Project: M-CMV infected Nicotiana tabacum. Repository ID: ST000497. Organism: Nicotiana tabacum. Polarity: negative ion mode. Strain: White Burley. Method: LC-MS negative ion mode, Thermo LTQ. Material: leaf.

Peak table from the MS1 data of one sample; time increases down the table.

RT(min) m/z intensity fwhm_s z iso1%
3.04 227.2 7.3e3 2 1 18
3.05 188.9 3.1e4 2 - -
3.05 190.9 1.6e4 2 1 20
3.05 215.1 1.2e4 2 1 15
3.05 190.3 8.7e3 2 - -
3.09 385.2 1.5e4 2 1 25
3.09 686.3 6.1e3 2 1 40
3.10 702.3 1.8e4 2 1 36
3.14 387.1 1.8e4 2 1 18
3.17 242.0 5.5e5 2 1 12
3.17 244.0 5.2e5 2 1 11
3.17 484.8 2.8e4 1 - -
3.17 488.8 2.4e4 2 1 26
3.17 509.1 7.1e3 2 1 19
3.18 92.9 5.2e4 11 - -
3.18 486.8 4.4e4 2 1 35
3.23 444.2 6.0e3 3 1 28
3.24 535.2 2.1e4 3 1 27
3.24 698.4 8.3e3 2 1 45
3.26 413.2 5.9e3 2 1 34
3.32 521.1 7.3e3 2 1 31
3.33 92.3 1.2e4 10 - -
3.36 821.3 7.2e3 2 1 49
3.44 92.2 9.1e3 4 - -
3.45 243.0 5.6e3 2 - -
3.46 449.2 1.1e4 2 1 22
3.47 454.8 1.5e4 2 1 24
3.47 411.0 8.3e3 2 1 25
3.50 142.1 6.8e3 2 - -
3.55 299.2 6.8e3 2 - -
3.66 821.3 3.0e4 2 1 47
3.75 341.1 8.6e3 2 1 19
3.77 516.7 7.1e3 4 - -
3.78 517.4 6.0e3 2 - -
3.82 325.3 2.0e4 2 1 22
3.83 835.4 4.2e4 2 1 42
3.83 341.2 7.2e3 2 1 23
3.86 369.1 1.0e4 2 1 18
3.87 122.2 6.3e3 29 - -
3.95 481.2 6.1e3 5 1 28
4.03 371.2 6.7e3 3 1 32
4.07 242.1 3.1e4 2 1 17
4.16 92.3 1.4e4 3 - -
4.16 158.1 2.1e6 2 1 8
4.16 157.1 3.1e5 3 - -
4.17 875.8 7.4e3 5 - -
4.18 327.2 5.2e5 2 1 20
4.18 156.4 5.4e4 3 - -
4.18 655.1 2.3e4 2 - -
4.18 155.4 1.8e4 3 - -
4.18 349.2 9.3e3 2 - -
4.18 410.9 6.4e3 3 1 30
4.24 321.1 6.4e3 2 1 29
4.30 329.4 5.7e3 2 1 32
4.41 329.3 4.1e5 2 1 21
4.41 659.0 1.3e4 1 1 31
4.41 351.2 8.5e3 2 - -
4.43 803.4 1.2e4 2 1 48
4.46 329.3 1.1e5 2 1 21
4.46 353.3 1.5e4 2 1 23
4.47 532.4 5.6e3 2 1 40
4.54 311.2 1.3e4 2 - -
4.56 146.0 7.1e3 122 - -
4.57 325.2 6.9e3 3 1 25
4.60 341.3 4.7e4 2 1 22
4.61 106.8 9.1e3 15 - -
4.61 83.0 8.9e3 128 - -
4.62 309.1 1.5e4 2 1 22
4.67 309.1 2.8e4 2 1 21
4.71 157.1 1.7e4 3 - -
4.74 92.4 1.1e4 11 - -
4.74 715.1 7.9e3 4 1 41
4.76 293.1 2.9e5 2 1 19
4.76 377.0 1.4e4 2 1 19
4.76 587.1 1.2e4 2 1 36
4.78 343.3 2.8e4 2 1 22
4.78 305.1 6.8e3 2 1 23
4.80 309.2 3.5e4 2 1 21
4.84 343.3 1.0e4 2 1 23
4.84 447.2 6.3e3 2 - -
4.84 311.2 2.4e4 2 1 18
4.86 107.0 6.7e3 15 - -
4.88 482.9 9.7e3 2 1 32
4.89 197.0 3.1e4 2 1 22
4.89 311.2 2.0e4 1 1 24
4.93 309.3 3.3e4 2 1 20
4.94 311.3 3.5e4 2 - -
4.94 435.3 8.7e3 2 1 20
4.95 277.2 1.1e4 2 1 21
4.95 291.2 8.0e3 2 - -
4.99 226.2 1.0e4 2 - -
5.00 190.2 8.4e5 2 1 10
5.00 189.2 2.1e5 3 - -
5.00 228.8 7.9e3 57 - -
5.00 250.8 5.8e3 34 - -
5.00 291.3 1.3e4 1 - -
5.00 323.2 8.1e3 3 1 23
5.02 171.1 9.7e3 13 - -
5.03 309.3 2.6e4 2 1 28
5.03 505.4 7.5e3 3 1 23
5.04 337.2 2.5e4 3 1 23
5.04 292.1 1.3e4 3 - -
5.04 428.8 6.6e3 2 - -
5.05 311.3 3.7e4 5 1 24
5.05 491.4 1.3e4 2 1 28
5.05 250.3 7.8e3 2 - -
5.06 277.3 1.2e4 2 1 22
5.09 447.2 2.8e4 1 1 22
5.10 92.2 9.5e3 3 - -
5.10 437.4 8.3e3 1 - -
5.11 365.1 8.9e3 2 1 23
5.11 876.5 7.2e3 3 - -
5.11 309.3 5.6e3 2 - -
5.12 194.1 8.1e3 1 1 20
5.13 293.2 1.7e5 1 1 20
5.13 291.3 5.8e4 2 - -
5.13 292.4 2.0e4 2 - -
5.15 277.2 1.3e4 2 - -
5.16 607.1 2.4e4 2 1 29
5.19 381.3 8.4e3 3 - -
5.20 321.2 5.1e4 2 1 21
5.20 263.3 1.2e4 3 - -
5.20 635.2 8.4e3 2 1 44
5.20 264.4 5.5e3 2 - -
5.21 295.3 1.2e5 2 1 21
5.21 293.2 5.7e4 2 1 18
5.21 456.8 3.9e4 2 1 31
5.21 412.8 1.9e4 4 1 23
5.21 455.9 1.1e4 3 - -
5.21 193.2 8.6e3 2 - -
5.21 691.4 7.8e3 2 1 21
5.21 579.0 5.8e3 1 - -
5.22 92.3 1.2e4 4 - -
5.22 277.3 9.1e3 2 - -
5.22 383.3 6.0e3 2 1 24
5.23 319.3 1.0e4 2 1 29
5.23 649.0 6.8e3 2 1 22
5.24 621.2 1.1e5 2 1 27
5.24 222.4 1.8e4 2 - -
5.24 593.1 8.0e3 2 - -
5.26 199.2 1.1e5 2 1 16
5.26 699.1 7.3e3 1 1 33
5.26 315.3 7.0e3 2 - -
5.27 337.3 6.5e3 2 - -
5.27 323.3 6.5e3 2 - -
5.27 385.3 2.6e4 2 1 27
5.29 277.2 5.8e4 2 1 18
5.29 339.1 1.6e4 3 - -
5.29 249.2 1.3e4 2 - -
5.29 307.3 1.0e4 2 1 30
5.29 593.2 1.0e4 2 1 33
5.30 663.1 1.5e4 2 1 29
5.30 265.3 1.9e5 2 1 14
5.30 297.2 7.3e4 2 1 22
5.30 326.9 6.5e4 2 - -
5.30 299.4 3.5e4 2 1 18
5.30 358.9 2.8e4 3 - -
5.30 900.8 1.8e4 2 1 54
5.30 596.9 6.6e3 1 1 62
5.30 932.8 6.2e3 3 - -
5.30 106.2 6.0e3 4 - -
5.31 635.2 1.6e5 2 1 31
5.31 321.3 2.3e4 2 1 21
5.32 151.1 1.4e4 91 - -
5.32 358.5 7.0e3 2 - -
5.33 238.3 1.3e4 2 - -
5.33 243.2 5.5e3 8 - -
5.33 213.2 8.5e6 2 1 11
5.33 426.9 3.0e5 2 - -
5.33 815.6 1.3e5 7 1 47
5.33 817.7 5.6e4 7 1 33
5.33 794.7 4.2e4 9 1 40
5.33 913.4 1.8e4 10 1 41
5.33 429.1 8.3e3 2 - -
5.33 291.3 6.7e3 4 - -
5.33 118.0 6.4e3 40 - -
5.33 392.6 6.0e3 4 - -
5.34 106.8 1.9e4 52 - -
5.34 102.0 1.1e4 92 - -
5.35 250.4 6.3e3 5 - -
5.36 677.1 2.6e4 2 1 30
5.36 593.4 1.7e4 5 1 32
5.36 309.4 1.3e4 2 - -
5.37 311.3 1.7e5 2 1 20
5.37 372.9 6.5e4 2 1 18
5.37 235.2 1.2e4 2 1 14
5.37 642.9 1.1e4 2 1 37
5.37 372.3 1.1e4 2 - -
5.37 395.1 7.8e3 3 - -
5.37 577.5 7.6e3 3 1 27
5.38 657.5 9.5e3 2 - -
5.39 321.3 9.7e3 3 1 22
5.39 509.5 1.8e5 1 - -
5.39 793.7 9.4e4 8 - -
5.39 508.6 9.2e4 1 - -
5.39 431.4 1.7e4 2 1 21
5.39 647.6 1.0e4 4 - -
5.39 300.3 9.4e3 2 - -
5.39 239.2 8.2e3 2 - -
5.39 929.5 6.4e3 6 1 92
5.40 254.5 4.4e6 1 1 15
5.40 252.7 2.3e5 2 - -
5.40 505.4 2.3e4 2 - -
5.40 251.5 2.1e4 2 - -
5.40 506.4 1.6e4 2 - -
5.40 353.4 9.4e3 2 - -
5.40 586.5 8.8e3 2 - -
5.40 351.3 7.0e3 3 - -
5.40 106.3 6.9e3 4 - -
5.40 352.4 6.1e3 2 - -
5.40 658.5 6.0e3 3 - -
5.41 653.5 1.1e4 2 1 40
5.41 227.3 1.8e5 2 1 13
5.41 397.5 7.6e3 3 - -
5.42 277.3 1.2e5 2 1 17
5.42 221.3 8.9e3 2 1 16
5.43 656.6 6.7e3 5 - -
5.43 773.6 6.2e3 3 - -
5.44 325.4 2.4e5 2 1 23
5.44 387.0 8.2e4 3 1 27
5.44 386.4 2.2e4 2 - -
5.44 656.9 1.8e4 2 1 42
5.44 770.8 9.5e3 2 1 27
5.44 670.5 8.9e3 3 1 39
5.44 409.0 7.3e3 3 - -
5.44 924.6 2.8e4 11 1 51
5.44 293.3 2.8e4 2 1 22
5.44 957.4 9.2e3 8 - -
5.44 887.5 6.8e3 7 - -
5.44 354.7 6.3e3 4 - -
5.45 379.4 1.2e4 2 1 34
5.46 485.2 1.7e4 2 1 26
5.46 301.4 1.2e4 2 1 21
5.46 244.3 1.1e4 3 - -
5.46 242.3 1.4e4 4 - -
5.46 401.1 1.2e4 3 - -
5.46 147.1 8.0e3 61 - -
5.46 595.5 8.0e3 5 - -
5.46 262.3 6.6e3 3 - -
5.46 654.6 5.6e3 3 - -
5.47 271.4 1.9e4 2 1 15
5.47 270.6 1.5e4 2 - -
5.47 269.4 1.4e4 6 - -
5.48 935.4 1.8e5 6 1 54
5.48 923.7 3.3e4 15 - -
5.48 433.4 2.4e4 2 1 20
5.48 507.5 1.2e4 2 1 16
5.49 367.5 7.4e3 5 - -
5.49 926.7 6.6e3 10 1 42
5.49 555.5 5.5e3 5 - -
5.49 481.5 1.4e5 2 1 30
5.49 241.3 6.2e4 2 - -
5.49 749.6 6.3e3 9 - -
5.50 670.8 9.6e3 3 1 57
5.50 922.9 9.0e3 4 - -
5.50 395.0 6.5e3 6 - -
5.51 339.4 1.2e5 2 1 21
5.51 279.4 1.1e5 2 1 20
5.51 400.9 4.7e4 3 1 23
5.51 676.5 1.0e4 2 - -
5.51 291.4 1.0e4 2 - -
5.51 248.3 7.4e3 1 - -
5.51 392.5 6.7e3 5 - -
5.51 423.3 5.9e3 3 - -
5.51 715.7 5.8e3 8 - -
5.51 394.0 5.6e3 9 - -
5.52 495.5 7.9e3 2 1 48
5.52 750.6 6.4e3 7 - -
5.52 337.4 5.9e3 2 - -
5.52 205.2 5.6e4 2 1 14
5.52 644.9 9.1e3 5 - -
5.52 372.9 7.5e3 3 - -
5.52 626.9 7.3e3 5 - -
5.53 712.6 1.8e5 5 1 40
5.53 485.5 1.1e4 2 - -
5.53 392.9 1.0e4 14 - -
5.53 547.2 6.3e3 3 - -
5.53 627.3 6.1e3 4 - -
5.54 305.3 3.2e5 2 1 20
5.54 331.4 3.0e5 30 - -
5.54 691.5 5.0e4 3 1 40
5.54 571.5 1.9e4 2 - -
5.54 748.6 1.2e4 7 - -
5.54 734.6 9.6e3 5 1 55
5.54 862.0 7.7e3 7 - -
5.54 632.8 7.5e3 7 - -
5.54 859.5 6.5e3 6 - -
5.54 776.3 5.8e3 8 - -
5.54 407.2 5.6e3 2 - -
5.54 267.3 1.0e4 3 1 28
5.55 483.4 3.4e4 2 1 20
5.55 489.4 1.7e4 2 - -
5.55 409.3 1.2e4 2 1 23
5.55 357.3 5.8e3 10 - -
5.56 286.6 7.9e4 2 1 19
5.56 675.4 5.8e4 2 1 39
5.56 285.6 2.6e4 2 - -
5.56 697.6 1.1e4 5 1 39
5.56 381.4 6.0e3 2 1 35
5.56 887.2 1.0e4 14 - -
5.57 301.2 1.4e4 2 - -
5.57 860.9 8.7e3 9 - -
5.58 255.3 2.3e6 2 1 16
5.58 473.4 5.4e5 2 1 30
5.58 534.7 1.8e5 2 1 27
5.58 511.1 5.3e4 2 1 37
5.58 918.5 1.7e4 2 - -
5.58 396.4 1.5e4 2 - -
5.58 92.4 1.3e4 2 - -
5.58 804.8 1.3e4 2 1 50
5.58 920.7 9.3e3 1 - -
5.58 701.1 6.9e3 2 1 31
5.58 601.3 6.1e3 2 - -
5.58 353.3 6.0e3 4 - -
5.58 587.1 5.9e3 2 - -
5.58 917.6 5.6e3 3 - -
5.58 875.8 9.8e3 8 1 81
5.60 745.6 1.8e4 8 1 53
5.61 495.4 1.0e4 3 1 46
5.61 352.4 8.5e3 2 - -
5.61 683.6 6.4e3 5 1 53
5.61 738.7 1.1e4 3 1 38
5.61 183.2 6.5e3 59 - -
5.62 281.4 2.6e5 2 1 22
5.62 179.0 3.8e4 88 - -
5.62 299.4 9.2e3 2 - -
5.63 831.7 2.8e4 46 - -
5.63 873.2 1.2e4 4 - -
5.63 263.4 8.2e3 2 - -
5.63 622.9 6.3e3 9 - -
5.64 367.5 4.0e4 3 1 22
5.64 269.4 2.9e4 2 1 26
5.64 373.4 9.2e3 5 - -
5.65 347.5 3.4e4 30 1 31
5.66 349.3 4.9e4 4 - -
5.66 620.8 2.6e4 20 1 51
5.66 302.6 1.7e4 2 1 23
5.66 406.7 1.5e4 23 - -
5.66 476.6 1.2e4 2 1 40
5.66 381.1 1.1e4 3 - -
5.66 860.6 6.8e3 1 - -
5.66 664.9 6.0e3 14 - -
5.66 336.5 1.9e5 3 1 27
5.66 219.2 1.3e5 2 1 17
5.66 332.4 7.2e4 30 1 36
5.66 398.0 6.4e4 4 1 27
5.66 380.0 2.5e4 4 - -
5.66 815.7 1.6e4 3 - -
5.67 411.2 4.0e4 3 - -
5.68 412.0 1.2e5 3 1 21
5.68 833.7 2.8e4 9 - -
5.68 392.6 9.6e3 4 - -
5.68 937.5 1.3e5 10 1 68
5.68 269.4 4.7e4 2 1 15
5.68 816.6 3.1e4 3 1 55
5.68 645.8 2.4e4 20 - -
5.68 397.4 1.1e4 5 - -
5.68 407.3 9.9e3 3 - -
5.68 106.2 9.6e3 7 - -
5.68 372.9 9.1e3 2 - -
5.68 887.1 7.6e3 8 - -
5.69 295.5 7.5e3 2 - -
5.70 773.4 1.3e6 6 1 40
5.70 513.3 4.6e4 7 1 32
5.70 834.7 1.3e4 8 1 44
5.70 639.0 6.9e3 6 - -
5.71 646.8 5.0e4 22 - -
5.71 839.6 4.6e4 3 1 39
5.71 816.0 2.8e4 3 - -
5.71 417.5 9.1e3 19 - -
5.71 926.6 5.8e3 8 1 25
5.71 923.0 1.6e4 3 - -
5.71 92.2 9.9e3 9 - -
5.71 172.4 8.9e3 8 - -
5.71 861.3 7.5e3 11 1 79
5.72 816.8 2.8e4 3 - -
5.72 373.5 9.9e3 14 - -
5.72 818.6 7.8e3 5 - -
5.73 936.9 2.3e4 7 - -
5.73 861.7 6.1e3 4 - -
5.73 709.6 7.3e3 15 - -
5.73 731.8 6.7e3 18 - -
5.74 711.1 4.0e4 2 - -
5.74 697.2 1.7e4 2 1 29
5.74 661.8 7.6e3 17 - -
5.74 667.5 6.5e3 2 1 57
5.75 561.7 2.4e4 20 - -
5.75 710.6 9.2e3 2 - -
5.75 816.5 1.1e4 2 1 61
5.75 339.5 6.0e3 4 1 37
5.76 186.1 3.3e4 81 1 19
5.76 761.7 1.4e4 22 1 63
5.76 720.7 7.9e3 7 1 68
5.77 318.6 2.9e6 2 1 18
5.77 317.6 6.2e5 2 - -
5.77 637.6 1.8e5 2 1 32
5.77 594.0 1.4e4 2 1 42
5.77 765.6 1.1e4 4 1 65
5.77 878.0 1.1e4 2 - -
5.78 635.7 3.5e4 2 - -
